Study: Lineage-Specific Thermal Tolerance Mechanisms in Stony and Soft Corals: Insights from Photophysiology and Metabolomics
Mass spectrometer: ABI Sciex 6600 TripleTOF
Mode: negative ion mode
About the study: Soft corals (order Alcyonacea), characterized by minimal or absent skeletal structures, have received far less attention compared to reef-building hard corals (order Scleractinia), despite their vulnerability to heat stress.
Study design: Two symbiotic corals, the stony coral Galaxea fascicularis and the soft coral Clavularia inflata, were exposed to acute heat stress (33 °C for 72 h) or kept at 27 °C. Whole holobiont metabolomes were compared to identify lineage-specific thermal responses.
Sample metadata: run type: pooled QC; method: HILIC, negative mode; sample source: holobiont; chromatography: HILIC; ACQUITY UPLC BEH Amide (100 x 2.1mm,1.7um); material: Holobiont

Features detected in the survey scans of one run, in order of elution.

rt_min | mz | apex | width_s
6.09 | 334.895 | 2.0e4 | 4
6.09 | 289.038 | 5.7e3 | 6
6.09 | 477.003 | 2.4e3 | 4
6.10 | 273.007 | 7.6e3 | 5
6.10 | 312.999 | 4.3e3 | 5
6.10 | 355.010 | 4.2e3 | 5
6.10 | 272.920 | 3.8e3 | 4
6.10 | 378.882 | 3.8e3 | 4
6.10 | 162.959 | 2.4e3 | 4
6.10 | 418.962 | 2.4e3 | 4
6.11 | 122.967 | 8.2e3 | 6
6.11 | 207.036 | 6.9e3 | 6
6.11 | 378.970 | 3.8e3 | 5
6.11 | 166.957 | 3.3e3 | 6
6.11 | 100.985 | 2.9e3 | 8
6.12 | 167.043 | 2.4e4 | 8
6.12 | 240.964 | 3.0e3 | 8
6.17 | 719.224 | 2.4e4 | 4
6.17 | 865.292 | 2.2e4 | 4
6.17 | 127.051 | 1.6e4 | 14
6.17 | 782.219 | 1.2e4 | 4
6.17 | 779.245 | 6.2e3 | 3
6.17 | 117.019 | 5.5e3 | 3
6.17 | 146.064 | 4.5e3 | 13
6.17 | 109.040 | 2.7e3 | 13
6.17 | 388.073 | 2.6e3 | 4
6.18 | 590.293 | 2.8e3 | 5
6.18 | 211.029 | 2.4e3 | 21
6.19 | 294.075 | 2.7e3 | 4
6.20 | 275.124 | 3.1e3 | 3
6.21 | 230.039 | 1.1e4 | 13
6.21 | 244.166 | 5.3e3 | 7
6.21 | 202.071 | 2.8e3 | 6
6.22 | 313.112 | 3.2e4 | 7
6.22 | 272.086 | 5.1e3 | 6
6.22 | 203.103 | 4.4e3 | 9
6.22 | 332.089 | 2.4e3 | 6
6.22 | 702.382 | 2.3e3 | 4
6.22 | 164.038 | 2.3e3 | 20
6.23 | 310.150 | 1.6e4 | 4
6.23 | 236.113 | 1.4e4 | 4
6.23 | 299.097 | 1.2e4 | 6
6.23 | 165.040 | 8.7e3 | 4
6.23 | 250.133 | 7.3e3 | 3
6.23 | 312.129 | 6.3e3 | 4
6.23 | 104.035 | 2.7e3 | 17
6.24 | 173.056 | 6.3e3 | 4
6.24 | 258.145 | 5.5e3 | 4
6.24 | 115.040 | 2.2e3 | 4
6.25 | 446.150 | 5.0e3 | 9
6.25 | 489.183 | 3.1e3 | 6
6.25 | 113.035 | 2.3e3 | 17
6.28 | 242.079 | 7.0e3 | 4
6.28 | 316.115 | 6.3e3 | 4
6.28 | 318.097 | 3.0e3 | 4
6.29 | 171.006 | 5.0e3 | 4
6.29 | 598.319 | 3.1e3 | 4
6.29 | 449.214 | 2.8e3 | 4
6.31 | 473.160 | 1.9e4 | 9
6.31 | 506.153 | 2.6e3 | 10
6.31 | 362.129 | 2.1e3 | 6
6.32 | 341.108 | 1.3e4 | 10
6.33 | 609.185 | 3.9e3 | 2
6.33 | 377.085 | 3.3e3 | 5
6.34 | 404.103 | 3.7e4 | 6
6.34 | 488.167 | 2.9e4 | 3
6.34 | 128.035 | 1.6e4 | 6
6.34 | 556.162 | 1.4e4 | 3
6.34 | 267.011 | 1.3e4 | 11
6.34 | 102.056 | 7.8e3 | 5
6.34 | 168.027 | 6.5e3 | 5
6.34 | 529.157 | 3.3e3 | 4
6.34 | 471.134 | 3.0e3 | 3
6.34 | 970.473 | 2.7e3 | 3
6.34 | 514.297 | 2.6e3 | 4
6.34 | 314.097 | 2.4e3 | 6
6.34 | 595.245 | 2.3e3 | 4
6.36 | 600.333 | 3.6e3 | 10
6.37 | 214.048 | 1.7e4 | 4
6.37 | 383.108 | 2.3e3 | 19
6.37 | 367.104 | 2.2e3 | 4
6.37 | 315.080 | 2.2e3 | 4
6.38 | 131.046 | 1.0e4 | 14
6.38 | 161.045 | 9.6e3 | 8
6.38 | 241.011 | 8.0e3 | 3
6.38 | 325.124 | 3.8e3 | 4
6.38 | 261.055 | 3.1e3 | 4
6.38 | 278.980 | 2.5e3 | 4
6.38 | 542.328 | 2.2e3 | 6
6.39 | 239.077 | 3.5e4 | 4
6.39 | 359.118 | 2.8e3 | 4
6.40 | 280.103 | 1.7e4 | 3
6.40 | 302.083 | 2.1e3 | 4
6.41 | 617.306 | 1.8e4 | 4
6.41 | 473.270 | 4.6e3 | 4
6.41 | 444.172 | 3.0e3 | 3
6.41 | 487.285 | 2.4e3 | 6
6.43 | 430.228 | 7.0e3 | 4
6.43 | 287.124 | 5.8e3 | 3
6.43 | 331.114 | 5.7e3 | 3
